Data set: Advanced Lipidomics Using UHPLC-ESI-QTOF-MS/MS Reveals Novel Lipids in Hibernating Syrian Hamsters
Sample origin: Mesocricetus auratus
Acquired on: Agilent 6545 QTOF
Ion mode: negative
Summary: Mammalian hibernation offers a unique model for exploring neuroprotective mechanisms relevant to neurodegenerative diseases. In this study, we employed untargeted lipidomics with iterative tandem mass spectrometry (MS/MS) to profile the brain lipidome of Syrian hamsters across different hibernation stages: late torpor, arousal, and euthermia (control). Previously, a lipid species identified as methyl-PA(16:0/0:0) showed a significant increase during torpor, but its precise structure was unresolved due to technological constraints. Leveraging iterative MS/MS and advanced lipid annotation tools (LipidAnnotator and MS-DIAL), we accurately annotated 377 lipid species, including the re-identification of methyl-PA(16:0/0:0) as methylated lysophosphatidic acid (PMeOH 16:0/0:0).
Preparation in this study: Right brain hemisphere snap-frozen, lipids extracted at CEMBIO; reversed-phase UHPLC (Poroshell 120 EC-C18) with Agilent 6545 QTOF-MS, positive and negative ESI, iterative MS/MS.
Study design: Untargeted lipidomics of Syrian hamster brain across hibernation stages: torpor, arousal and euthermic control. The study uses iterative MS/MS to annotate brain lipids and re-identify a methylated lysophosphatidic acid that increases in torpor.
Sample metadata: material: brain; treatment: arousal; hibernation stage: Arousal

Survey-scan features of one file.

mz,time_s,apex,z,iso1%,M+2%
325.065,41,7.4e3,1,14,-
303.083,41,5.4e4,1,14,3
285.073,41,3.9e4,1,12,-
174.041,42,1.6e5,1,6,1
130.051,42,6.3e4,1,7,-
138.970,42,1.2e4,-,-,-
188.057,42,6.3e3,-,-,-
195.992,42,6.0e3,-,-,-
401.050,42,6.0e3,-,-,-
273.038,43,8.7e4,1,9,2
582.144,43,2.7e4,-,-,-
328.034,43,2.0e4,1,9,-
577.129,43,1.9e4,-,-,-
314.018,43,1.3e4,1,11,-
152.002,43,9.9e3,-,-,-
128.036,43,4.6e5,1,4,-
122.969,43,2.3e5,-,-,-
187.072,43,1.4e5,1,8,-
296.008,43,7.9e4,1,8,-
308.098,43,5.6e4,1,13,-
146.046,43,3.6e4,1,8,-
124.991,43,2.7e4,-,-,-
322.114,43,2.3e4,1,14,-
102.056,43,2.3e4,1,6,-
166.018,43,2.2e4,-,-,-
240.018,43,1.9e4,-,-,-
115.004,43,1.8e4,-,-,-
134.894,43,1.5e4,-,-,-
125.072,43,1.4e4,1,7,4
112.040,43,1.4e4,-,-,-
133.014,43,1.4e4,-,-,-
210.007,43,1.3e4,-,-,-
217.083,43,1.3e4,-,-,-
105.019,43,1.2e4,-,-,-
178.018,43,1.2e4,-,-,-
173.057,43,9.8e3,-,-,-
123.969,43,8.9e3,-,-,-
290.088,43,8.5e3,1,12,-
1010.026,43,8.3e3,1,26,-
114.019,43,7.8e3,-,-,-
185.021,43,7.1e3,-,-,-
124.966,43,6.9e3,-,-,-
245.043,43,6.8e3,-,-,-
143.082,43,6.5e3,-,-,-
167.021,43,6.4e3,-,-,-
218.994,43,6.3e3,-,-,-
200.056,43,6.2e3,-,-,-
260.078,43,6.0e3,-,-,-
198.988,43,5.4e3,-,-,-
136.891,43,5.4e3,-,-,-
259.021,43,5.1e3,-,-,-
132.030,44,3.0e4,-,-,-
140.035,44,2.9e4,-,-,-
190.018,44,1.8e4,-,-,-
218.103,44,1.8e4,1,14,-
165.040,44,1.4e4,-,-,-
218.013,44,1.1e4,-,-,-
161.045,44,9.7e3,-,-,-
163.040,44,9.1e3,-,-,-
119.049,44,7.9e3,-,-,-
191.020,44,6.7e3,-,-,-
116.907,44,5.1e4,-,-,-
118.904,44,4.8e4,-,-,-
120.901,44,1.5e4,-,-,-
179.056,45,7.1e4,1,6,-
118.992,45,5.6e4,-,-,-
955.971,45,2.2e4,1,18,34
162.982,45,2.1e4,1,4,-
267.073,45,1.2e4,1,8,-
172.025,45,9.0e3,-,-,-
220.941,45,6.8e3,-,-,-
124.007,45,6.3e4,1,3,7
1081.898,45,1.2e4,1,26,101
112.986,45,9.2e3,-,-,-
146.983,45,7.0e3,-,-,-
130.061,45,6.6e3,-,-,-
183.004,45,6.3e3,-,-,-
181.071,45,6.1e3,-,-,-
269.087,45,6.1e3,-,-,-
101.024,45,5.9e3,-,-,-
141.017,46,5.4e4,1,4,-
112.051,46,1.4e4,1,6,-
338.244,46,7.5e3,1,21,-
145.062,46,4.9e4,1,6,-
134.047,46,3.0e4,-,-,-
104.035,46,1.2e4,-,-,-
156.991,46,9.4e3,1,6,9
114.056,46,9.1e3,1,8,-
135.031,47,5.7e4,1,7,-
111.019,47,3.0e4,1,5,13
118.051,47,1.3e4,-,-,-
127.052,47,6.8e3,-,-,-
205.051,47,5.3e3,-,-,-
151.026,48,1.0e5,1,7,1
115.020,48,1.6e4,1,6,-
130.087,48,1.3e4,1,13,-
137.023,48,1.1e4,-,-,-
108.020,48,7.3e3,-,-,-
111.004,48,7.5e3,-,-,-
144.045,49,9.5e3,-,-,-
164.071,49,5.9e3,1,19,-
148.041,49,5.4e3,-,-,-
168.966,49,9.2e3,-,-,-
180.066,49,7.4e3,-,-,-
152.992,49,7.3e3,-,-,-
167.970,49,4.9e3,-,-,-
121.029,50,6.9e3,-,-,-
239.067,50,6.1e3,1,19,-
177.055,50,5.5e3,1,12,-
135.044,51,1.1e4,-,-,-
193.088,51,8.7e3,-,-,-
368.059,52,9.0e3,1,17,-
151.038,52,8.4e3,-,-,-
138.019,53,1.3e4,1,10,-
293.175,53,5.8e3,1,17,-
426.967,54,4.5e4,1,9,4
115.004,55,5.0e3,-,-,-
133.014,55,6.4e3,-,-,-
179.071,58,1.5e4,1,13,-
265.157,60,8.4e3,1,12,-
157.123,60,5.1e3,1,17,-
223.028,62,6.2e3,1,23,14
473.218,65,1.3e4,1,26,6
343.227,68,5.7e3,1,25,-
319.227,71,6.6e3,1,24,-
199.170,89,2.1e4,1,14,-
122.969,99,3.0e4,-,-,-
441.203,104,9.7e4,1,23,4
213.186,107,6.1e3,1,16,-
325.217,121,8.4e3,1,24,-
524.278,123,1.0e4,1,31,6
301.217,126,7.8e3,1,23,-
500.278,126,8.2e3,1,27,-
602.346,130,5.6e3,1,33,8
227.201,130,1.3e5,1,14,1
100.968,130,3.7e4,-,-,-
606.281,130,6.0e3,1,34,10
524.278,131,4.2e4,1,28,7
277.217,133,8.9e3,1,21,-
500.278,135,3.2e4,1,27,5
582.281,135,5.0e3,1,35,-
223.028,138,6.4e3,1,20,15
253.217,143,1.9e5,1,17,-
327.234,145,3.7e6,1,23,2
283.243,145,2.8e4,1,24,4
409.236,145,2.2e4,1,28,5
655.472,145,8.5e3,1,41,13
491.238,145,6.7e3,1,30,6
427.212,145,5.9e3,1,25,13
554.346,145,5.6e3,1,32,6
425.215,145,5.1e3,1,33,-
241.217,149,1.6e4,1,15,3
349.274,153,5.0e3,1,25,-
467.238,155,7.9e3,1,28,4
303.235,155,4.4e6,1,27,3
385.236,155,3.2e4,1,23,3
607.473,155,7.7e3,1,44,13
401.216,155,7.1e3,1,24,91
629.454,155,6.4e3,1,53,12
580.361,155,5.3e3,1,30,-
554.346,156,3.1e4,1,29,6
241.217,157,6.9e4,1,15,2
225.160,158,5.3e3,-,-,-
279.233,160,4.2e5,1,19,-
361.259,160,1.5e4,1,20,3
452.277,162,1.3e4,1,23,5
478.293,162,5.9e3,1,29,-
580.362,166,2.2e4,1,28,8
406.296,167,1.5e4,1,30,6
329.248,168,4.8e4,1,20,-
267.233,170,2.0e4,1,20,-
478.293,172,2.4e4,1,22,5
329.249,175,2.8e5,1,20,2
528.309,175,5.5e3,1,34,9
461.290,178,1.7e4,1,32,6
305.249,180,1.4e5,1,20,2
437.290,183,2.2e4,1,25,5
223.028,184,3.5e4,1,18,10
239.059,184,2.0e4,1,21,15
313.078,184,9.6e3,1,33,17
255.234,185,3.4e6,1,18,2
337.235,185,2.3e4,1,25,6
511.473,185,8.4e3,1,32,9
419.239,185,7.3e3,1,23,-
353.216,185,4.9e3,1,30,68
355.264,189,1.1e4,1,25,4
305.248,189,6.4e4,1,20,3
358.296,191,9.3e3,1,24,-
462.299,193,1.0e4,1,28,-
281.250,196,4.7e6,1,23,-
363.251,196,3.6e4,1,20,-
379.231,196,8.7e3,1,28,65
527.257,196,6.0e3,1,31,8
563.504,197,1.6e4,1,40,12
445.254,197,1.2e4,1,23,5
331.265,199,6.7e5,1,21,3
413.267,199,5.4e3,1,25,-
384.311,202,3.1e4,1,21,4
389.291,204,2.2e5,1,21,4
349.275,204,4.9e3,1,25,-
269.248,205,2.7e4,1,20,-
582.377,207,1.0e4,1,31,9
423.270,212,5.1e3,1,22,-
389.292,212,1.3e6,1,22,3
269.248,212,5.6e4,1,18,2
365.246,212,1.7e4,1,22,32
375.272,212,7.1e3,1,30,40
277.184,212,5.5e3,1,16,-
349.275,213,3.8e4,1,21,3
480.309,213,2.8e4,1,26,5
398.265,213,8.1e3,1,26,-
585.509,213,5.7e3,1,37,10
415.306,214,6.5e3,1,26,-
307.264,215,8.4e4,1,20,3
357.279,218,9.2e3,1,25,4
415.306,221,2.5e4,1,24,-
295.264,222,1.4e4,1,21,-
223.028,225,2.0e4,1,19,10
313.077,225,1.6e4,1,26,16
239.059,225,1.2e4,1,23,18
396.217,225,1.0e4,1,26,5
165.040,225,7.3e3,1,15,9
403.306,229,7.4e3,1,25,-
333.279,233,2.7e4,1,22,4
464.314,233,6.1e3,-,-,-
403.306,237,2.8e4,1,23,4
283.265,239,3.5e6,1,18,2
365.267,239,2.8e4,1,22,3
447.270,239,9.5e3,1,28,6
381.247,239,8.2e3,1,31,55
567.535,239,6.9e3,1,31,8
529.273,239,5.3e3,1,32,-
359.295,242,4.4e4,1,23,3
309.280,246,4.4e5,1,20,2
399.311,250,4.8e4,1,22,4
417.322,252,8.2e5,1,22,3
393.277,252,2.7e4,1,22,31
377.306,252,1.1e4,1,21,4
641.572,252,8.3e3,1,49,12
613.540,252,5.8e3,1,34,10
223.028,259,1.1e5,1,16,10
239.059,259,6.5e4,1,20,12
313.078,259,3.7e4,1,27,15
165.040,259,3.1e4,1,14,10
100.933,259,2.3e4,-,-,-
149.009,259,1.3e4,-,-,-
297.047,259,1.1e4,1,23,20
417.324,259,4.5e6,1,28,4
393.277,259,9.9e4,1,22,31
377.306,259,5.3e4,1,22,4
335.295,259,1.9e4,1,24,3
403.304,259,1.3e4,1,31,31
441.264,259,1.3e4,1,27,21
641.571,259,1.2e4,-,-,-
277.184,259,1.1e4,1,18,-
325.183,259,9.6e3,1,23,6
425.305,259,9.5e3,1,25,4
291.199,259,8.9e3,1,19,-
305.214,259,7.3e3,1,19,8
723.595,259,6.9e3,1,42,12
339.199,259,6.3e3,1,27,8
423.309,259,5.9e3,-,-,-
141.016,260,1.7e4,-,-,-
311.168,260,8.1e3,1,21,9
419.263,260,7.0e3,1,28,8
437.274,260,6.2e3,1,28,-
613.540,261,8.5e3,1,37,10
468.302,261,5.8e3,1,47,-
459.326,262,1.1e4,1,38,9
297.279,263,1.4e4,1,22,-
431.337,281,7.8e3,1,28,6
401.326,287,6.2e3,1,24,-
311.295,288,3.5e4,1,21,3
223.028,289,7.2e4,-,-,-
313.077,289,1.6e4,1,27,19
165.040,289,1.5e4,1,16,9
224.028,289,1.2e4,-,-,-
793.167,289,7.9e3,1,66,92
149.009,289,5.9e3,-,-,-
239.059,289,4.4e4,1,20,13
225.025,289,7.9e3,-,-,-
337.311,292,5.7e4,1,22,3
445.353,296,1.0e4,1,28,7
1063.026,302,1.6e4,2,108,-
1074.017,302,1.0e4,2,104,-
112.985,302,6.5e3,-,-,-
1115.019,302,5.8e3,2,104,-
468.282,302,5.1e3,-,-,-
363.326,303,9.0e3,1,32,-
445.353,305,1.2e5,1,24,4
940.000,317,2.4e4,-,-,-
351.326,319,1.1e4,1,21,5
928.470,326,8.4e3,2,87,-
223.028,327,6.3e4,1,17,11
239.059,327,3.9e4,1,18,14
313.077,327,1.7e4,1,28,17
165.040,327,9.9e3,1,14,12
894.204,327,8.4e3,1,77,71
867.185,327,5.4e3,1,78,102
297.046,327,5.3e3,1,30,18
917.479,330,1.8e4,2,91,-
958.480,331,5.8e3,2,96,-
804.529,346,6.1e3,1,42,17
339.326,348,1.4e4,1,29,-
881.517,350,5.1e3,1,53,14
365.341,351,1.0e4,1,26,7
941.003,359,4.9e3,-,-,-
857.518,361,5.2e4,1,46,13
473.384,368,1.4e4,1,28,6
883.533,369,5.2e4,1,45,13
996.009,371,5.1e3,-,-,-
1544.867,371,9.8e3,1,80,41
769.501,373,1.2e4,1,45,13
941.204,376,5.3e3,1,82,-
223.028,377,4.7e4,-,-,-
239.059,377,2.9e4,1,20,14
313.077,377,1.9e4,1,27,16
968.223,377,1.0e4,1,90,79
165.040,377,1.0e4,1,14,10
224.028,377,7.4e3,-,-,-
943.203,377,5.9e3,1,61,41
297.046,377,5.7e3,1,23,17
225.025,377,5.5e3,1,14,-
832.512,377,5.3e3,1,56,-
834.508,377,9.9e3,1,47,16
795.517,381,8.6e3,1,48,15
822.540,382,3.7e4,1,43,15
931.494,384,5.1e3,2,89,-
353.342,387,6.1e3,1,26,-
810.507,391,6.0e3,1,52,13
806.546,396,8.4e4,1,42,13
835.533,417,5.6e3,1,58,-
808.560,424,7.7e3,1,53,18
568.494,426,5.0e3,1,38,11
761.580,431,8.8e3,1,44,16
367.357,431,2.3e4,1,30,4
459.326,431,5.6e3,-,-,-
967.552,434,9.7e3,1,50,17
885.550,435,2.1e5,1,46,12
579.393,435,8.3e3,1,48,22
596.471,435,5.4e3,-,-,-
747.517,436,3.2e4,1,45,10
325.183,436,1.1e4,1,22,7
339.199,436,7.4e3,1,23,-
305.215,436,6.8e3,-,-,-
479.323,436,3.6e4,1,33,13
118.924,436,2.3e4,-,-,-
465.307,436,1.1e4,1,32,-
152.992,436,7.9e3,-,-,-
277.184,437,1.2e4,-,-,-
122.969,437,3.8e4,-,-,-
311.168,437,9.0e3,1,22,9
291.199,437,8.1e3,-,-,-
1020.516,438,5.7e3,1,56,23
856.510,439,2.6e4,1,48,15
938.513,439,1.3e4,1,51,16
834.529,440,8.1e4,1,47,13
223.028,444,9.8e4,-,-,-
239.059,444,5.9e4,1,19,13
313.077,444,3.2e4,1,30,14
165.040,444,2.1e4,1,12,11
224.028,444,1.6e4,-,-,-
225.025,444,9.6e3,1,14,6
149.009,444,9.3e3,-,-,-
297.046,444,9.1e3,1,26,21
594.510,444,4.9e4,1,41,8
864.575,445,4.2e4,1,51,15
946.578,446,9.7e3,1,54,17
760.512,446,5.9e3,1,50,-
597.484,446,5.1e3,1,42,-
773.532,448,7.0e3,1,49,15
787.596,451,5.6e3,1,44,15
790.560,452,3.7e4,1,46,11
797.532,452,1.1e4,1,46,14
872.562,452,9.2e3,1,48,15
890.590,455,9.1e3,-,-,-
838.538,457,1.0e4,1,60,-
891.593,457,5.2e3,-,-,-
926.513,457,6.5e3,1,50,18
786.528,458,1.3e4,1,45,-
762.508,458,1.2e5,1,42,10
844.510,459,1.8e4,1,48,16
922.578,464,1.5e4,1,55,18
850.571,464,1.2e4,1,51,18
840.576,464,7.1e4,1,47,12
1004.580,465,6.1e3,1,57,19
810.527,467,5.4e3,-,-,-
876.586,468,9.5e3,1,57,18
788.523,470,6.0e4,1,46,-
870.525,470,9.9e3,1,54,-
381.373,471,8.3e3,-,-,-
866.590,477,1.5e4,1,48,14
816.575,477,2.8e4,1,47,13
738.507,478,7.7e4,1,40,10
898.578,478,6.6e3,-,-,-
714.507,478,5.3e3,1,53,14
820.510,479,1.3e4,1,45,17
687.496,479,5.9e3,1,53,13
902.512,479,4.9e3,-,-,-
795.529,480,5.9e3,1,52,-
